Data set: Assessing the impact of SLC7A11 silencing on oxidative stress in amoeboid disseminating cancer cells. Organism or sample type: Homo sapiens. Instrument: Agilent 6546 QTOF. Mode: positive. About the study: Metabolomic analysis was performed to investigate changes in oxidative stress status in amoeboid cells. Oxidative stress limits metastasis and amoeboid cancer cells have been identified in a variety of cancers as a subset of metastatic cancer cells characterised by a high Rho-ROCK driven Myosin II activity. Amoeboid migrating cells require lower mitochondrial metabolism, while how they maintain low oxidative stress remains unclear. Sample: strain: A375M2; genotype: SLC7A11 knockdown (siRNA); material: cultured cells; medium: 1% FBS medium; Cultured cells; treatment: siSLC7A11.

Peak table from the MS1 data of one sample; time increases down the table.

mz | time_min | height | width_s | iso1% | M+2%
304.885 | 15.98 | 8.2e3 | 195 | - | -
272.256 | 16.03 | 1.7e4 | 6 | 25 | -
102.090 | 16.03 | 1.1e4 | 7 | - | -
244.225 | 16.03 | 5.2e3 | 6 | - | -
329.314 | 16.05 | 1.1e4 | 4 | 19 | -
553.366 | 16.07 | 2.0e4 | 25 | - | -
563.373 | 16.07 | 1.4e4 | 15 | 38 | -
402.319 | 16.07 | 1.4e4 | 5 | 25 | -
288.288 | 16.07 | 4.6e3 | 5 | - | -
342.389 | 16.07 | 4.5e3 | 24 | - | -
469.180 | 16.08 | 7.6e3 | 5 | - | -
296.181 | 16.08 | 6.2e3 | 6 | - | -
273.143 | 16.08 | 5.0e3 | 7 | - | -
339.287 | 16.10 | 5.2e3 | 20 | - | -
337.319 | 16.12 | 1.1e4 | 9 | 36 | -
326.376 | 16.13 | 2.1e4 | 10 | 31 | -
664.196 | 16.13 | 8.0e3 | 7 | 40 | -
341.386 | 16.15 | 1.4e4 | 21 | - | -
546.276 | 16.15 | 8.1e3 | 23 | 33 | -
410.371 | 16.17 | 1.7e4 | 5 | 31 | -
462.840 | 16.17 | 5.5e3 | 193 | - | -
349.180 | 16.18 | 5.2e3 | 141 | - | -
524.294 | 16.20 | 1.0e4 | 19 | 37 | -
554.368 | 16.20 | 8.4e3 | 22 | - | -
309.082 | 16.20 | 7.2e3 | 7 | - | -
342.370 | 16.22 | 1.1e4 | 5 | - | -
554.380 | 16.25 | 1.1e4 | 6 | - | -
538.248 | 16.27 | 1.4e4 | 6 | 36 | -
270.277 | 16.27 | 1.4e4 | 6 | - | -
271.186 | 16.28 | 2.0e4 | 8 | 18 | -
455.222 | 16.30 | 2.4e4 | 9 | 24 | 9
434.332 | 16.30 | 2.0e4 | 5 | 30 | -
380.325 | 16.30 | 5.6e3 | 5 | - | -
317.151 | 16.32 | 1.2e4 | 6 | - | -
486.163 | 16.32 | 9.8e3 | 6 | 34 | -
628.196 | 16.32 | 5.4e3 | 6 | 57 | -
417.278 | 16.32 | 4.9e3 | 15 | - | -
342.371 | 16.33 | 1.2e4 | 5 | - | -
789.243 | 16.33 | 5.0e3 | 5 | - | -
417.281 | 16.33 | 4.7e3 | 14 | - | -
343.375 | 16.35 | 4.6e3 | 5 | - | -
310.157 | 16.37 | 1.1e4 | 5 | 34 | -
348.324 | 16.38 | 8.8e3 | 5 | - | -
302.304 | 16.38 | 8.3e3 | 5 | - | -
355.329 | 16.40 | 1.6e4 | 8 | 34 | -
340.354 | 16.40 | 1.4e4 | 6 | 30 | -
329.314 | 16.42 | 8.6e3 | 6 | - | -
338.127 | 16.42 | 8.0e3 | 6 | - | -
277.178 | 16.43 | 2.1e4 | 6 | 25 | -
390.307 | 16.43 | 1.9e4 | 6 | 28 | -
351.298 | 16.43 | 9.4e3 | 5 | 37 | -
369.343 | 16.43 | 9.2e3 | 6 | - | -
268.262 | 16.43 | 5.6e3 | 7 | - | -
555.381 | 16.43 | 5.0e3 | 8 | 34 | -
228.267 | 16.43 | 4.5e3 | 6 | - | -
353.149 | 16.43 | 4.5e3 | 6 | - | -
339.152 | 16.45 | 2.0e4 | 6 | 23 | -
323.267 | 16.45 | 6.5e3 | 5 | - | -
333.135 | 16.45 | 5.0e3 | 6 | - | -
325.103 | 16.45 | 4.8e3 | 6 | - | -
262.142 | 16.47 | 9.1e3 | 6 | - | -
313.319 | 16.47 | 7.9e3 | 8 | 33 | -
258.277 | 16.47 | 4.5e3 | 8 | - | -
342.371 | 16.48 | 1.5e4 | 5 | - | -
107.085 | 16.48 | 6.6e3 | 7 | - | -
105.069 | 16.48 | 4.6e3 | 11 | - | -
316.319 | 16.50 | 1.2e4 | 6 | - | -
648.222 | 16.50 | 6.3e3 | 6 | - | -
335.099 | 16.50 | 5.1e3 | 62 | - | -
244.262 | 16.50 | 4.8e3 | 6 | - | -
301.254 | 16.55 | 8.7e3 | 6 | 32 | -
272.293 | 16.57 | 7.5e3 | 6 | - | -
282.278 | 16.62 | 8.1e3 | 5 | - | -
504.374 | 16.63 | 1.5e4 | 13 | 39 | -
342.371 | 16.67 | 1.7e4 | 5 | - | -
300.288 | 16.67 | 1.6e4 | 6 | 25 | -
343.374 | 16.67 | 7.3e3 | 5 | - | -
409.144 | 16.67 | 6.8e3 | 14 | 34 | -
214.927 | 16.67 | 5.1e3 | 10 | - | -
489.300 | 16.68 | 8.4e3 | 11 | 34 | -
327.118 | 16.68 | 4.6e3 | 11 | - | -
773.269 | 16.72 | 9.0e3 | 23 | - | -
769.298 | 16.72 | 7.8e3 | 9 | 48 | -
323.304 | 16.72 | 4.5e3 | 4 | - | -
447.123 | 16.73 | 6.6e3 | 7 | - | -
268.272 | 16.73 | 5.1e3 | 5 | - | -
372.118 | 16.75 | 1.6e4 | 6 | 19 | -
270.277 | 16.75 | 1.2e4 | 6 | - | -
114.090 | 16.75 | 7.3e3 | 6 | - | -
226.251 | 16.75 | 4.5e3 | 4 | - | -
242.915 | 16.77 | 1.1e4 | 264 | - | -
898.311 | 16.77 | 5.3e3 | 9 | 46 | -
299.181 | 16.78 | 1.1e4 | 6 | - | -
348.323 | 16.78 | 8.4e3 | 5 | 31 | -
289.080 | 16.78 | 6.7e3 | 10 | - | -
628.198 | 16.78 | 5.7e3 | 7 | - | -
546.349 | 16.80 | 1.4e4 | 54 | 38 | -
524.367 | 16.82 | 2.1e4 | 47 | - | -
569.360 | 16.82 | 1.2e4 | 32 | 35 | 24
118.085 | 16.82 | 5.0e3 | 35 | - | -
